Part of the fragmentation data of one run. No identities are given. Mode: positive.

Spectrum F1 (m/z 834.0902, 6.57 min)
- 244.1644 | 100
- 186.1264 | 82
- 215.1444 | 77
- 117.0885 | 75
- 831.6134 | 73
- 302.2088 | 64
- 505.3340 | 53
- 273.1852 | 51
- 175.1318 | 50
- 621.4200 | 50
- 233.1704 | 47
- 99.0762 | 46
- 679.4673 | 46
- 115.0721 | 40

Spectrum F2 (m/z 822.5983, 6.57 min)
- 233.1744 | 100
- 175.1311 | 96
- 117.0872 | 81
- 108.0809 | 50
- 166.1256 | 48
- 204.1527 | 42
- 137.1055 | 41
- 115.0716 | 32
- 101.0910 | 32
- 291.2173 | 32
- 157.1205 | 31
- 99.0763 | 27
- 349.2610 | 21
- 262.1970 | 20

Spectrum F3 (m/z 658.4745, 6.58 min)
- 214.1538 | 100
- 173.1529 | 80
- 115.1085 | 63
- 185.1327 | 55
- 243.1776 | 51
- 81.0257 | 40
- 231.1949 | 39
- 117.0878 | 30
- 272.1966 | 27
- 233.1726 | 22
- 175.1309 | 20
- 174.1531 | 13
- 101.0915 | 11
- 289.2331 | 11

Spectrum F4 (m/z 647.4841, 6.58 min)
- 117.0877 | 100
- 173.1520 | 66
- 175.1310 | 65
- 115.1077 | 63
- 233.1738 | 35
- 337.1069 | 34
- 231.1944 | 16
- 115.0719 | 14
- 116.1103 | 12
- 291.2169 | 12
- 349.2579 | 10
- 101.0918 | 9
- 157.1187 | 8
- 234.1732 | 7

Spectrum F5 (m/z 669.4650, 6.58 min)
- 669.4659 | 100
- 667.5473 | 6
- 666.9861 | 4
- 667.4841 | 3
- 117.0887 | 3
- 175.1309 | 2
- 115.1082 | 2
- 243.1738 | 2
- 214.1559 | 2
- 173.1536 | 1
- 137.1038 | 1
- 233.1706 | 1
- 108.0829 | 1
- 99.0773 | 1

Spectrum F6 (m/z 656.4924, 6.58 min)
- 173.1526 | 100
- 214.1530 | 86
- 115.1083 | 78
- 185.1315 | 53
- 231.1966 | 43
- 81.0268 | 34
- 175.1311 | 32
- 117.0883 | 29
- 243.1776 | 24
- 654.4379 | 20
- 411.3605 | 20
- 174.1543 | 19
- 233.1737 | 18
- 272.1967 | 17

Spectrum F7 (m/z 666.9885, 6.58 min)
- 117.0880 | 100
- 175.1319 | 68
- 666.9887 | 58
- 214.1527 | 56
- 551.3281 | 44
- 233.1722 | 44
- 173.1518 | 43
- 243.1820 | 36
- 495.2715 | 35
- 99.0789 | 34
- 231.1962 | 30
- 607.3965 | 26
- 552.3245 | 24
- 137.1041 | 24

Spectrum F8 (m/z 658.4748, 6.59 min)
- 214.1545 | 100
- 173.1520 | 92
- 115.1083 | 75
- 185.1325 | 55
- 117.0881 | 39
- 81.0257 | 38
- 243.1751 | 37
- 231.1947 | 30
- 175.1317 | 24
- 272.1956 | 22
- 233.1733 | 15
- 174.1531 | 12
- 301.2195 | 10
- 543.3904 | 9

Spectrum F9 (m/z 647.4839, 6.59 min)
- 117.0875 | 100
- 175.1309 | 75
- 173.1515 | 66
- 115.1074 | 64
- 233.1755 | 35
- 337.1055 | 17
- 291.2159 | 16
- 115.0712 | 12
- 101.0921 | 12
- 99.0757 | 9
- 349.2537 | 8
- 176.1346 | 8
- 203.1637 | 8
- 116.1142 | 7

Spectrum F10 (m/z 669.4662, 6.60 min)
- 669.4663 | 100
- 666.9859 | 5
- 667.5510 | 4
- 667.4863 | 3
- 173.1518 | 3
- 214.1556 | 2
- 231.1961 | 2
- 81.0256 | 2
- 301.2247 | 1
- 115.1081 | 1
- 666.5451 | 1
- 175.1311 | 1
- 115.0711 | 1
- 243.1746 | 1

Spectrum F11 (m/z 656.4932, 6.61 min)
- 173.1517 | 100
- 214.1539 | 89
- 115.1085 | 73
- 185.1329 | 68
- 243.1752 | 46
- 117.0881 | 41
- 81.0268 | 35
- 231.1946 | 29
- 272.1973 | 22
- 233.1736 | 18
- 175.1312 | 15
- 301.2185 | 14
- 174.1535 | 12
- 289.2393 | 11

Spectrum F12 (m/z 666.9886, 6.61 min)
- 666.9875 | 100
- 117.0871 | 75
- 173.1512 | 74
- 175.1321 | 63
- 214.1551 | 50
- 108.0840 | 38
- 115.1075 | 36
- 233.1729 | 29
- 99.0751 | 28
- 663.4508 | 27
- 243.1781 | 25
- 664.4626 | 25
- 185.1352 | 21
- 272.1989 | 20

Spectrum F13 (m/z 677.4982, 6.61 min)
- 365.1360 | 100
- 173.1521 | 61
- 337.1042 | 60
- 115.1088 | 56
- 117.0855 | 50
- 175.1301 | 35
- 366.1402 | 31
- 675.4391 | 24
- 233.1708 | 21
- 291.2171 | 18
- 176.1322 | 17
- 675.9470 | 14
- 605.3851 | 12
- 99.0785 | 12

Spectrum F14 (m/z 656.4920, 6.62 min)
- 173.1519 | 100
- 214.1544 | 98
- 115.1084 | 77
- 185.1329 | 75
- 243.1753 | 48
- 81.0260 | 42
- 117.0879 | 35
- 272.1978 | 30
- 231.1946 | 30
- 233.1733 | 20
- 175.1305 | 19
- 301.2168 | 16
- 289.2377 | 12
- 429.2819 | 10

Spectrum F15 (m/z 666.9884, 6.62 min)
- 666.9883 | 100
- 214.1542 | 99
- 173.1519 | 77
- 115.1078 | 71
- 175.1315 | 51
- 117.0863 | 48
- 243.1753 | 45
- 272.1936 | 44
- 231.1930 | 33
- 663.4568 | 30
- 185.1340 | 28
- 664.4744 | 27
- 301.2195 | 26
- 659.4776 | 22

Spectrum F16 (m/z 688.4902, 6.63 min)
- 173.1537 | 100
- 115.1076 | 62
- 214.1562 | 57
- 175.1323 | 39
- 117.0861 | 34
- 686.7958 | 32
- 185.1319 | 26
- 272.1985 | 25
- 243.1726 | 21
- 301.2196 | 17
- 99.0765 | 17
- 685.5064 | 17
- 108.0844 | 15
- 166.1238 | 14

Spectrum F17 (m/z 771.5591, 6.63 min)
- 771.5570 | 100
- 769.6165 | 71
- 768.5995 | 14
- 767.6023 | 13
- 227.2014 | 7
- 769.5057 | 4
- 307.2603 | 4
- 255.2304 | 3
- 411.3589 | 3
- 767.5132 | 2
- 108.0818 | 2
- 228.2043 | 2
- 396.3720 | 2
- 314.2881 | 1

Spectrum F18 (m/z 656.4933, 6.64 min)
- 173.1522 | 100
- 214.1543 | 84
- 115.1083 | 73
- 185.1329 | 59
- 81.0259 | 43
- 243.1752 | 42
- 231.1945 | 32
- 272.1982 | 25
- 117.0882 | 25
- 233.1736 | 24
- 301.2165 | 16
- 289.2358 | 15
- 175.1321 | 14
- 101.0917 | 13

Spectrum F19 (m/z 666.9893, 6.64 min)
- 666.9907 | 100
- 173.1516 | 76
- 115.1076 | 58
- 214.1547 | 54
- 117.0873 | 53
- 243.1755 | 43
- 175.1328 | 31
- 185.1354 | 30
- 272.1974 | 26
- 664.4442 | 21
- 608.3930 | 20
- 233.1771 | 19
- 663.4562 | 19
- 101.0902 | 17

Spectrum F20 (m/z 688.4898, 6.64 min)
- 173.1525 | 100
- 115.1080 | 90
- 214.1537 | 83
- 117.0883 | 55
- 175.1313 | 49
- 243.1704 | 41
- 686.7999 | 37
- 233.1756 | 35
- 185.1315 | 31
- 115.0712 | 27
- 289.2401 | 27
- 685.4421 | 26
- 231.1925 | 26
- 685.5219 | 25

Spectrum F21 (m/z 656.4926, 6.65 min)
- 173.1525 | 100
- 214.1543 | 88
- 115.1084 | 65
- 185.1332 | 60
- 243.1756 | 49
- 81.0260 | 40
- 117.0880 | 34
- 231.1948 | 26
- 272.1973 | 26
- 233.1753 | 17
- 175.1314 | 17
- 301.2178 | 16
- 289.2371 | 13
- 330.2390 | 10

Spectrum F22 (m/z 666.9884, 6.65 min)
- 666.9877 | 100
- 214.1560 | 90
- 173.1518 | 59
- 243.1757 | 48
- 272.1962 | 47
- 233.1779 | 45
- 175.1309 | 41
- 117.0866 | 38
- 663.4676 | 37
- 664.4568 | 31
- 231.1989 | 27
- 608.4006 | 26
- 81.0266 | 24
- 185.1320 | 23

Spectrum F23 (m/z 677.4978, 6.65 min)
- 365.1378 | 100
- 173.1503 | 59
- 337.1040 | 58
- 117.0875 | 44
- 115.1085 | 32
- 175.1311 | 29
- 366.1401 | 25
- 233.1749 | 24
- 232.1805 | 12
- 338.1157 | 11
- 675.4539 | 11
- 349.2590 | 10
- 176.1306 | 9
- 291.2148 | 9

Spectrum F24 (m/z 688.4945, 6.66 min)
- 173.1530 | 100
- 115.1079 | 98
- 686.7999 | 64
- 117.0894 | 57
- 243.1743 | 53
- 108.0808 | 47
- 81.0273 | 35
- 99.0773 | 32
- 685.4375 | 32
- 686.4420 | 28
- 233.1672 | 26
- 175.1285 | 25
- 215.1571 | 25
- 214.1540 | 24

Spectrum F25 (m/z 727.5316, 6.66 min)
- 727.5319 | 100
- 724.5721 | 20
- 725.5920 | 19
- 723.5718 | 13
- 685.4315 | 10
- 725.4884 | 5
- 227.1979 | 3
- 89.0545 | 3
- 117.0887 | 3
- 307.2625 | 3
- 214.1588 | 3
- 262.2506 | 3
- 546.5157 | 3
- 95.0807 | 3

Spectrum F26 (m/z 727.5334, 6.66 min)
- 727.5342 | 100
- 725.5875 | 34
- 724.5771 | 26
- 546.5264 | 20
- 227.2011 | 13
- 723.5859 | 9
- 262.2501 | 9
- 725.5015 | 7
- 708.5865 | 6
- 309.2861 | 6
- 724.4932 | 6
- 685.4379 | 6
- 228.2024 | 5
- 709.5966 | 4

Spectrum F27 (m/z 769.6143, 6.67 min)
- 769.6160 | 100
- 767.6004 | 23
- 766.5880 | 5
- 765.5845 | 4
- 284.2697 | 4
- 255.2325 | 3
- 411.3644 | 3
- 411.3929 | 2
- 283.2552 | 2
- 173.1083 | 2
- 386.1848 | 2
- 525.8680 | 2
- 549.5213 | 2
- 691.1241 | 2

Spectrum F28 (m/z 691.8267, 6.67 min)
- 115.1090 | 100
- 173.1533 | 97
- 108.0820 | 91
- 233.1741 | 83
- 157.1207 | 82
- 166.1257 | 74
- 243.1748 | 67
- 175.1347 | 65
- 214.1536 | 64
- 244.1697 | 59
- 101.0916 | 57
- 505.3321 | 56
- 206.1346 | 54
- 117.0855 | 53

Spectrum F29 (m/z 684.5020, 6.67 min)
- 175.1321 | 100
- 684.5018 | 71
- 117.0860 | 67
- 137.1039 | 57
- 681.5547 | 55
- 115.0737 | 51
- 233.1729 | 51
- 108.0814 | 50
- 87.0382 | 41
- 365.1359 | 35
- 166.1230 | 30
- 115.1077 | 29
- 682.5171 | 29
- 307.2658 | 26

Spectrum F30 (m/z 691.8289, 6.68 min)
- 173.1512 | 100
- 233.1753 | 92
- 175.1296 | 91
- 117.0883 | 90
- 137.1022 | 90
- 166.1251 | 87
- 115.1082 | 72
- 115.0742 | 68
- 101.0917 | 62
- 108.0841 | 62
- 272.1959 | 52
- 243.1777 | 48
- 259.8481 | 46
- 447.2978 | 44

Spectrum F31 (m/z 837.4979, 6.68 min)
- 837.4968 | 100
- 309.2780 | 37
- 834.6926 | 34
- 835.7085 | 20
- 227.1971 | 19
- 233.1753 | 11
- 467.3010 | 11
- 117.0846 | 10
- 283.2677 | 10
- 438.2879 | 10
- 247.8280 | 10
- 271.2243 | 9
- 295.2635 | 9
- 239.1002 | 8

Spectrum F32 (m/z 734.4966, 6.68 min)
- 734.4985 | 100
- 732.5329 | 22
- 731.5581 | 17
- 309.2788 | 15
- 133.0862 | 14
- 337.1051 | 9
- 424.3578 | 9
- 108.0801 | 9
- 516.0535 | 9
- 686.5012 | 8
- 546.2922 | 8
- 658.9437 | 8
- 243.1830 | 8
- 275.2255 | 8

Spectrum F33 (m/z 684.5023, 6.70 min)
- 117.0876 | 100
- 175.1320 | 88
- 684.5075 | 66
- 108.0815 | 51
- 233.1726 | 49
- 166.1275 | 37
- 137.1010 | 30
- 101.0920 | 29
- 291.2200 | 29
- 115.0728 | 28
- 681.5600 | 28
- 227.2011 | 27
- 173.1508 | 25
- 99.0772 | 24

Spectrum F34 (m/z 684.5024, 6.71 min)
- 117.0864 | 100
- 175.1321 | 50
- 233.1746 | 38
- 227.2009 | 37
- 108.0814 | 34
- 173.1497 | 34
- 681.5668 | 28
- 684.5027 | 26
- 99.0771 | 23
- 87.0400 | 19
- 115.0707 | 18
- 157.1203 | 18
- 137.1069 | 17
- 166.1272 | 16

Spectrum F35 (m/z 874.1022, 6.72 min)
- 874.1009 | 100
- 872.5983 | 25
- 871.6213 | 16
- 871.6703 | 12
- 309.2800 | 11
- 872.1384 | 11
- 869.6469 | 7
- 447.2878 | 6
- 871.1069 | 6
- 99.0749 | 6
- 244.1631 | 6
- 217.1081 | 5
- 215.1681 | 5
- 563.3676 | 5

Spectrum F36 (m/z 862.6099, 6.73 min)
- 175.1308 | 100
- 859.0794 | 68
- 186.1230 | 56
- 737.5056 | 48
- 117.0896 | 44
- 302.2091 | 44
- 858.5716 | 41
- 215.1403 | 38
- 505.3362 | 38
- 291.2204 | 36
- 331.2270 | 36
- 795.5420 | 35
- 101.0909 | 30
- 244.1689 | 30

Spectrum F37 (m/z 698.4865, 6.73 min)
- 698.4861 | 100
- 380.2459 | 7
- 447.2939 | 7
- 409.2656 | 6
- 389.2487 | 6
- 438.2919 | 6
- 117.0876 | 6
- 696.5172 | 6
- 696.0137 | 5
- 302.2110 | 5
- 185.1329 | 5
- 621.4211 | 5
- 696.5726 | 5
- 696.1355 | 5

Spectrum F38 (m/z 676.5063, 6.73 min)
- 365.1367 | 100
- 175.1311 | 82
- 117.0881 | 69
- 115.1072 | 51
- 337.1056 | 47
- 173.1515 | 20
- 233.1721 | 20
- 366.1402 | 17
- 307.2635 | 11
- 227.1997 | 10
- 338.1010 | 10
- 99.0740 | 10
- 349.2556 | 10
- 174.1599 | 10

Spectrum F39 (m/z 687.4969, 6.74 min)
- 117.0874 | 100
- 175.1303 | 97
- 233.1751 | 60
- 108.0818 | 60
- 214.1548 | 48
- 173.1511 | 40
- 291.2146 | 35
- 115.1091 | 34
- 185.1335 | 31
- 115.0729 | 27
- 157.1197 | 26
- 99.0766 | 23
- 137.1039 | 22
- 195.1482 | 21

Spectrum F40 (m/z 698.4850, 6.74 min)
- 698.4856 | 100
- 696.5096 | 7
- 696.0132 | 7
- 438.2879 | 4
- 175.1333 | 4
- 81.0270 | 4
- 243.1768 | 4
- 496.8372 | 4
- 305.8718 | 4
- 351.2270 | 3
- 215.1391 | 3
- 248.1637 | 3
- 286.8639 | 3
- 214.1535 | 3

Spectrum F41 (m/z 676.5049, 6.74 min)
- 117.0875 | 100
- 365.1363 | 92
- 115.1079 | 84
- 173.1514 | 81
- 337.1057 | 72
- 175.1296 | 71
- 233.1732 | 56
- 366.1391 | 24
- 174.1566 | 21
- 291.2147 | 15
- 101.0934 | 12
- 108.0822 | 11
- 176.1324 | 11
- 159.1308 | 9

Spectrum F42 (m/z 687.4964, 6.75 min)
- 117.0869 | 100
- 175.1316 | 73
- 214.1538 | 71
- 173.1528 | 68
- 115.1078 | 52
- 233.1733 | 48
- 108.0822 | 42
- 166.1253 | 34
- 185.1322 | 34
- 272.1960 | 31
- 115.0711 | 25
- 231.1945 | 25
- 137.1049 | 25
- 291.2142 | 23

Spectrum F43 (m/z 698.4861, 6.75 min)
- 698.4855 | 100
- 696.5115 | 6
- 696.0083 | 6
- 117.0897 | 4
- 496.8242 | 3
- 409.2658 | 3
- 243.1773 | 3
- 244.1711 | 3
- 438.2874 | 3
- 305.8673 | 3
- 467.3018 | 3
- 496.3304 | 3
- 273.1866 | 3
- 313.1971 | 2

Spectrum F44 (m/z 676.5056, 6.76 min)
- 117.0874 | 100
- 115.1066 | 65
- 365.1375 | 60
- 173.1516 | 58
- 175.1314 | 52
- 233.1746 | 40
- 337.1062 | 39
- 176.1354 | 19
- 115.0718 | 18
- 291.2174 | 16
- 349.2593 | 11
- 101.0940 | 9
- 366.1404 | 9
- 174.1567 | 9

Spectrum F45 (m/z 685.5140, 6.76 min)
- 173.1510 | 100
- 115.1073 | 97
- 117.0876 | 90
- 214.1541 | 78
- 185.1342 | 60
- 233.1735 | 58
- 175.1314 | 54
- 243.1773 | 43
- 108.0815 | 39
- 115.0714 | 35
- 231.1933 | 35
- 683.9620 | 30
- 301.2182 | 29
- 166.1296 | 29

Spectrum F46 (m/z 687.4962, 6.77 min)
- 173.1513 | 100
- 117.0876 | 95
- 214.1556 | 90
- 175.1304 | 87
- 243.1758 | 66
- 115.1079 | 59
- 233.1742 | 59
- 185.1334 | 42
- 108.0816 | 35
- 81.0273 | 31
- 272.1965 | 30
- 99.0762 | 25
- 231.1931 | 25
- 166.1253 | 20

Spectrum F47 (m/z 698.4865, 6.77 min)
- 698.4859 | 100
- 696.0053 | 6
- 173.1516 | 5
- 696.5114 | 4
- 243.1752 | 4
- 185.1334 | 3
- 214.1551 | 3
- 272.1957 | 2
- 267.1790 | 2
- 244.1725 | 2
- 467.2959 | 2
- 679.4578 | 2
- 248.1632 | 2
- 231.1955 | 2

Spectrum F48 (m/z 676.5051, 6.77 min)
- 117.0876 | 100
- 115.1083 | 85
- 175.1314 | 83
- 173.1512 | 79
- 365.1366 | 51
- 233.1718 | 41
- 337.1053 | 28
- 118.0909 | 13
- 291.2184 | 12
- 101.0913 | 12
- 115.0694 | 10
- 157.1184 | 9
- 176.1342 | 9
- 366.1403 | 8

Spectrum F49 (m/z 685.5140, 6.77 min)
- 173.1519 | 100
- 117.0876 | 98
- 214.1553 | 96
- 185.1335 | 90
- 115.1086 | 82
- 81.0252 | 69
- 175.1317 | 59
- 243.1759 | 58
- 108.0824 | 45
- 233.1760 | 42
- 231.1928 | 41
- 137.1039 | 35
- 101.0916 | 35
- 272.1981 | 32

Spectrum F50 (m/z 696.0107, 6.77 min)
- 696.0058 | 100
- 693.5678 | 54
- 173.1514 | 43
- 389.2582 | 38
- 115.1087 | 33
- 214.1558 | 29
- 272.1964 | 26
- 185.1344 | 23
- 157.1182 | 22
- 175.1318 | 20
- 467.3063 | 19
- 244.1716 | 18
- 215.1413 | 18
- 563.3724 | 18

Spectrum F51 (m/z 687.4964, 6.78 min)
- 173.1524 | 100
- 214.1544 | 98
- 117.0875 | 82
- 115.1084 | 73
- 175.1315 | 73
- 185.1338 | 62
- 243.1773 | 56
- 233.1739 | 43
- 81.0261 | 34
- 231.1935 | 32
- 137.1041 | 29
- 272.1974 | 28
- 108.0822 | 26
- 301.2173 | 24

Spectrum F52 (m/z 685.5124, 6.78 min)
- 173.1522 | 100
- 214.1551 | 98
- 117.0881 | 76
- 115.1082 | 70
- 185.1331 | 59
- 175.1311 | 47
- 81.0264 | 39
- 243.1763 | 37
- 231.1958 | 37
- 233.1740 | 31
- 272.2009 | 20
- 101.0928 | 18
- 115.0728 | 18
- 108.0813 | 17

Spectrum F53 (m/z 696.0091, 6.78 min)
- 696.0106 | 100
- 214.1552 | 61
- 693.5642 | 53
- 173.1497 | 41
- 243.1771 | 33
- 117.0883 | 32
- 115.1095 | 25
- 81.0257 | 21
- 409.2694 | 20
- 175.1311 | 19
- 186.1243 | 16
- 231.1968 | 16
- 272.1927 | 15
- 244.1638 | 15

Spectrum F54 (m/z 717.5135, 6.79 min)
- 173.1510 | 100
- 115.1089 | 88
- 714.5621 | 56
- 214.1531 | 49
- 713.5627 | 42
- 117.0878 | 37
- 243.1730 | 35
- 231.1958 | 24
- 175.1317 | 24
- 81.0262 | 22
- 283.2648 | 18
- 232.1988 | 18
- 715.5635 | 17
- 301.2190 | 16

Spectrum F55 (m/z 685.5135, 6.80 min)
- 214.1549 | 100
- 173.1520 | 92
- 115.1083 | 86
- 117.0878 | 76
- 185.1334 | 59
- 243.1764 | 59
- 175.1308 | 54
- 233.1758 | 54
- 81.0258 | 42
- 272.1977 | 37
- 231.1947 | 30
- 115.0718 | 25
- 108.0818 | 24
- 137.1042 | 24

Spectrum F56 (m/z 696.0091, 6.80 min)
- 696.0082 | 100
- 173.1511 | 42
- 693.5592 | 40
- 214.1564 | 39
- 117.0887 | 39
- 115.1076 | 38
- 301.2200 | 33
- 243.1729 | 31
- 233.1758 | 29
- 272.1998 | 25
- 438.2877 | 24
- 137.1045 | 21
- 447.2937 | 19
- 467.3146 | 18

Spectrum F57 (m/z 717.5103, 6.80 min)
- 714.5598 | 100
- 173.1518 | 67
- 115.1087 | 51
- 713.5546 | 35
- 715.5681 | 22
- 214.1562 | 20
- 231.1953 | 18
- 243.1770 | 18
- 283.2671 | 16
- 301.2148 | 15
- 101.0925 | 14
- 272.2011 | 14
- 497.2776 | 13
- 175.1335 | 12

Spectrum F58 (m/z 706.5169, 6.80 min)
- 365.1358 | 100
- 175.1321 | 92
- 283.2639 | 59
- 117.0864 | 50
- 173.1517 | 49
- 233.1698 | 31
- 115.1075 | 30
- 108.0797 | 25
- 704.4692 | 23
- 231.1979 | 18
- 284.2682 | 16
- 291.2135 | 16
- 703.4747 | 15
- 174.1470 | 14

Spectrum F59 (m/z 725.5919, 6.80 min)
- 725.5883 | 100
- 723.5674 | 11
- 663.4479 | 9
- 607.3914 | 7
- 664.4559 | 6
- 608.4020 | 4
- 551.3267 | 4
- 284.2656 | 4
- 117.0883 | 3
- 698.4780 | 3
- 686.4397 | 3
- 439.1928 | 3
- 722.5475 | 3
- 723.6269 | 2

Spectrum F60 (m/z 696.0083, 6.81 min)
- 696.0102 | 100
- 173.1522 | 53
- 214.1553 | 39
- 693.5609 | 31
- 115.1069 | 26
- 175.1298 | 22
- 243.1750 | 19
- 108.0823 | 19
- 117.0878 | 19
- 272.1970 | 19
- 185.1323 | 18
- 81.0242 | 18
- 330.2354 | 17
- 496.3259 | 16

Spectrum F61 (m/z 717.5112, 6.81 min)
- 714.5558 | 100
- 173.1526 | 64
- 713.5518 | 49
- 115.1093 | 45
- 243.1754 | 37
- 715.5542 | 33
- 283.2613 | 31
- 301.2188 | 30
- 231.1948 | 23
- 117.0863 | 19
- 214.1540 | 19
- 175.1277 | 18
- 174.1565 | 18
- 233.1743 | 16

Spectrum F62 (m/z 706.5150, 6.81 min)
- 365.1353 | 100
- 175.1312 | 87
- 117.0871 | 84
- 233.1714 | 71
- 173.1514 | 60
- 283.2616 | 46
- 115.1075 | 45
- 284.2651 | 22
- 366.1447 | 20
- 99.0740 | 19
- 244.1650 | 18
- 101.0915 | 18
- 227.2026 | 15
- 704.5093 | 15

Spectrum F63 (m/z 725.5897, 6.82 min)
- 725.5887 | 100
- 663.4528 | 12
- 723.5750 | 12
- 664.4548 | 7
- 607.3973 | 6
- 309.2805 | 6
- 551.3217 | 4
- 608.3967 | 3
- 722.5618 | 3
- 439.2108 | 3
- 495.2554 | 3
- 721.6470 | 3
- 233.1743 | 3
- 496.2751 | 2

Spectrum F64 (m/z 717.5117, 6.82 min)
- 713.5530 | 100
- 714.5554 | 98
- 173.1534 | 88
- 115.1087 | 69
- 715.5625 | 55
- 243.1752 | 50
- 117.0874 | 42
- 214.1567 | 38
- 185.1324 | 26
- 301.2182 | 25
- 505.3381 | 22
- 231.1960 | 21
- 101.0903 | 19
- 175.1302 | 18

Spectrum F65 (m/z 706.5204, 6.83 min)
- 283.2637 | 100
- 365.1377 | 89
- 117.0870 | 89
- 175.1324 | 63
- 233.1733 | 49
- 115.1085 | 44
- 173.1513 | 34
- 704.4587 | 25
- 703.5043 | 24
- 227.2015 | 23
- 231.1920 | 20
- 704.9537 | 19
- 366.1458 | 18
- 108.0832 | 17

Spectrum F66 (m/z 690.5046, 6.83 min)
- 214.1550 | 100
- 173.1512 | 91
- 185.1342 | 51
- 243.1754 | 49
- 115.1085 | 44
- 81.0261 | 43
- 117.0866 | 33
- 272.1974 | 24
- 231.1947 | 19
- 233.1736 | 19
- 175.1309 | 18
- 101.0920 | 14
- 215.1462 | 13
- 137.1041 | 12

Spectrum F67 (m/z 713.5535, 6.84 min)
- 713.5552 | 100
- 711.5775 | 18
- 115.1079 | 17
- 175.1319 | 13
- 173.1517 | 13
- 214.1541 | 12
- 243.1765 | 9
- 117.0899 | 6
- 99.0777 | 6
- 195.1488 | 6
- 186.1243 | 6
- 301.2235 | 5
- 711.1420 | 5
- 157.1078 | 5

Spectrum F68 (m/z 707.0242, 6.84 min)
- 705.4720 | 100
- 365.1364 | 97
- 283.2617 | 75
- 117.0886 | 67
- 233.1753 | 67
- 227.2013 | 56
- 173.1541 | 48
- 175.1324 | 46
- 705.4201 | 41
- 284.2667 | 36
- 704.4583 | 34
- 115.1088 | 33
- 366.1362 | 27
- 247.8279 | 19

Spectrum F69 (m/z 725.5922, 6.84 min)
- 725.5887 | 100
- 663.4509 | 13
- 664.4549 | 7
- 723.5723 | 5
- 607.3904 | 5
- 551.3296 | 5
- 685.4341 | 5
- 173.1511 | 3
- 309.2672 | 3
- 412.3631 | 3
- 552.3235 | 3
- 722.5671 | 2
- 495.2685 | 2
- 411.3602 | 2

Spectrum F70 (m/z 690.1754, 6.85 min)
- 214.1551 | 100
- 173.1522 | 94
- 115.1088 | 68
- 117.0874 | 59
- 243.1758 | 47
- 185.1325 | 47
- 81.0261 | 45
- 231.1949 | 42
- 272.1955 | 30
- 233.1750 | 30
- 429.2797 | 24
- 175.1308 | 24
- 137.1027 | 24
- 101.0912 | 22

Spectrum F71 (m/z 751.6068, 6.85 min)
- 751.6063 | 100
- 227.1986 | 24
- 173.1548 | 11
- 283.2584 | 7
- 243.1751 | 6
- 115.1078 | 6
- 185.1328 | 6
- 749.5422 | 5
- 429.2955 | 4
- 691.5680 | 4
- 250.1706 | 4
- 407.3660 | 4
- 301.2227 | 4
- 117.0881 | 4

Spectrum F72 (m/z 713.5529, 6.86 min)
- 713.5518 | 100
- 711.5718 | 19
- 173.1528 | 13
- 115.1092 | 12
- 117.0879 | 11
- 175.1328 | 9
- 81.0266 | 7
- 215.1424 | 7
- 214.1563 | 6
- 710.8026 | 6
- 233.1754 | 6
- 389.2541 | 6
- 710.1224 | 6
- 302.2077 | 5

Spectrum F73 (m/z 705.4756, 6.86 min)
- 365.1373 | 100
- 705.4787 | 96
- 283.2607 | 78
- 175.1302 | 39
- 115.1081 | 36
- 117.0887 | 36
- 366.1427 | 30
- 233.1671 | 24
- 173.1501 | 22
- 193.7715 | 22
- 284.2674 | 22
- 115.0729 | 19
- 467.3069 | 18
- 157.1187 | 17

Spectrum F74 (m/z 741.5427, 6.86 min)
- 741.5461 | 100
- 173.1525 | 22
- 117.0921 | 18
- 738.5904 | 15
- 175.1329 | 9
- 412.3698 | 8
- 227.1951 | 7
- 233.1764 | 7
- 737.5708 | 7
- 706.7822 | 7
- 438.3266 | 6
- 739.6577 | 6
- 195.1465 | 6
- 411.3651 | 6

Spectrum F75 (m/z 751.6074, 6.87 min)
- 751.6038 | 100
- 227.2129 | 7
- 175.1328 | 6
- 185.1304 | 5
- 227.1918 | 5
- 173.1500 | 5
- 283.2592 | 5
- 214.1582 | 5
- 301.2131 | 4
- 131.0728 | 4
- 536.4662 | 4
- 749.5112 | 4
- 227.1141 | 3
- 705.5390 | 3

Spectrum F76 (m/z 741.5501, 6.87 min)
- 741.5479 | 100
- 411.3666 | 13
- 309.2718 | 12
- 291.2179 | 12
- 117.0859 | 10
- 739.5683 | 9
- 115.0661 | 8
- 739.5337 | 8
- 115.1056 | 7
- 737.5833 | 7
- 173.1513 | 7
- 637.3731 | 6
- 738.5781 | 6
- 425.3304 | 6

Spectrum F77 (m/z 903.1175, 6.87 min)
- 903.1230 | 100
- 899.6394 | 35
- 900.6533 | 32
- 899.9649 | 28
- 900.1351 | 26
- 901.1441 | 19
- 900.0275 | 16
- 900.2903 | 15
- 502.3299 | 13
- 186.1135 | 13
- 87.0429 | 13
- 158.9774 | 12
- 730.3232 | 12
- 899.7399 | 12

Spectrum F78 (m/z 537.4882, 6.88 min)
- 537.4923 | 100
- 262.2548 | 29
- 489.8012 | 16
- 518.4995 | 12
- 245.2292 | 11
- 299.3057 | 10
- 282.2737 | 10
- 239.2352 | 9
- 109.0989 | 9
- 151.1433 | 7
- 97.0920 | 7
- 264.2635 | 7
- 83.0817 | 7
- 207.1381 | 6

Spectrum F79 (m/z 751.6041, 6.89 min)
- 751.6042 | 100
- 227.1966 | 4
- 214.1586 | 4
- 337.7318 | 4
- 272.1982 | 3
- 411.3646 | 2
- 749.4377 | 2
- 670.3483 | 2
- 738.5704 | 2
- 301.1791 | 2
- 272.2365 | 2
- 221.1425 | 2
- 85.0977 | 2
- 173.1554 | 2

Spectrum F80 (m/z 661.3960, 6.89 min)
- 661.3998 | 100
- 227.1988 | 54
- 283.2660 | 26
- 551.3270 | 26
- 214.1455 | 16
- 607.3743 | 15
- 231.1955 | 14
- 659.4574 | 14
- 495.2924 | 13
- 552.3286 | 13
- 608.3966 | 13
- 383.1408 | 12
- 459.2964 | 11
- 123.1139 | 10

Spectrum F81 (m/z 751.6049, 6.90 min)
- 751.6050 | 100
- 749.5179 | 5
- 272.2000 | 5
- 283.2576 | 4
- 749.5915 | 3
- 173.1533 | 3
- 411.3669 | 3
- 185.1333 | 3
- 166.1301 | 2
- 284.2657 | 2
- 233.1725 | 2
- 186.1416 | 2
- 748.5755 | 2
- 748.6648 | 2

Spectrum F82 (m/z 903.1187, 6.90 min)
- 903.1191 | 100
- 900.6404 | 16
- 901.1446 | 13
- 900.1385 | 12
- 899.6390 | 8
- 175.1312 | 8
- 899.6245 | 6
- 505.3410 | 5
- 899.9614 | 5
- 892.6897 | 5
- 101.0929 | 4
- 347.1888 | 4
- 795.5374 | 4
- 495.2950 | 4

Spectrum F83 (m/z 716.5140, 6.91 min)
- 713.5570 | 100
- 173.1510 | 89
- 714.5627 | 53
- 243.1760 | 51
- 81.0266 | 45
- 272.2009 | 43
- 185.1341 | 41
- 117.0871 | 31
- 115.1086 | 28
- 233.1737 | 25
- 231.1934 | 24
- 301.2150 | 23
- 283.2660 | 22
- 175.1322 | 21

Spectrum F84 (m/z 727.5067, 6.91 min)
- 725.5892 | 100
- 727.5096 | 58
- 309.2790 | 25
- 115.1099 | 8
- 310.2819 | 5
- 723.5609 | 4
- 227.2091 | 4
- 185.1365 | 4
- 725.0201 | 3
- 296.1356 | 3
- 725.8220 | 2
- 723.6053 | 2
- 724.5432 | 2
- 117.0861 | 2

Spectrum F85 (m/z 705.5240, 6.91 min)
- 117.0877 | 100
- 365.1385 | 96
- 175.1317 | 88
- 115.1079 | 72
- 283.2646 | 62
- 99.0760 | 40
- 115.0714 | 40
- 227.1971 | 29
- 173.1487 | 28
- 101.0921 | 28
- 233.1771 | 24
- 438.7908 | 24
- 284.2742 | 21
- 389.2435 | 20

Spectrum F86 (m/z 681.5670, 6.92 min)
- 681.5624 | 100
- 365.1370 | 84
- 337.1058 | 39
- 117.0866 | 32
- 366.1400 | 27
- 108.0825 | 19
- 175.1339 | 17
- 233.1707 | 13
- 137.1040 | 13
- 679.5520 | 9
- 157.1210 | 8
- 338.1073 | 7
- 99.0761 | 7
- 87.0387 | 7

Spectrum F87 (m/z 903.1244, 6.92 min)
- 903.1224 | 100
- 900.6431 | 16
- 900.1404 | 12
- 901.6100 | 11
- 901.1479 | 9
- 900.2842 | 7
- 899.6966 | 7
- 899.9531 | 5
- 157.1225 | 4
- 115.0724 | 4
- 320.1711 | 4
- 233.1609 | 4
- 331.7251 | 4
- 360.2544 | 4

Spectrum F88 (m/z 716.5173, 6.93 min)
- 173.1519 | 100
- 214.1537 | 86
- 115.1075 | 66
- 713.5536 | 50
- 185.1332 | 46
- 243.1777 | 45
- 117.0883 | 44
- 712.9750 | 27
- 714.5589 | 26
- 81.0270 | 20
- 233.1699 | 20
- 272.1969 | 19
- 272.6982 | 17
- 101.0923 | 15

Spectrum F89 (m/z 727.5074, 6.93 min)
- 727.5086 | 100
- 725.5883 | 91
- 309.2766 | 18
- 725.6506 | 7
- 173.1528 | 6
- 725.0408 | 5
- 724.5807 | 5
- 724.5322 | 4
- 115.1102 | 4
- 185.1354 | 4
- 243.1784 | 4
- 166.1269 | 3
- 272.1975 | 3
- 233.1690 | 3

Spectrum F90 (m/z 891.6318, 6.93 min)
- 186.1221 | 100
- 117.0880 | 62
- 175.1309 | 57
- 244.1666 | 49
- 679.4594 | 45
- 233.1763 | 44
- 273.1817 | 42
- 621.4097 | 41
- 215.1440 | 39
- 360.2524 | 35
- 887.6143 | 35
- 447.2998 | 31
- 505.3315 | 30
- 888.0716 | 30

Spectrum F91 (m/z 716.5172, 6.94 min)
- 173.1523 | 100
- 214.1544 | 77
- 243.1744 | 72
- 115.1088 | 54
- 117.0877 | 45
- 185.1322 | 41
- 272.1966 | 34
- 81.0270 | 31
- 713.5536 | 29
- 231.1932 | 27
- 233.1768 | 27
- 301.2203 | 18
- 283.2659 | 18
- 272.6979 | 18

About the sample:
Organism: Homo sapiens
MS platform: maXis
This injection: clinical group: healthy; material: skin
Project: DrugMetabolism
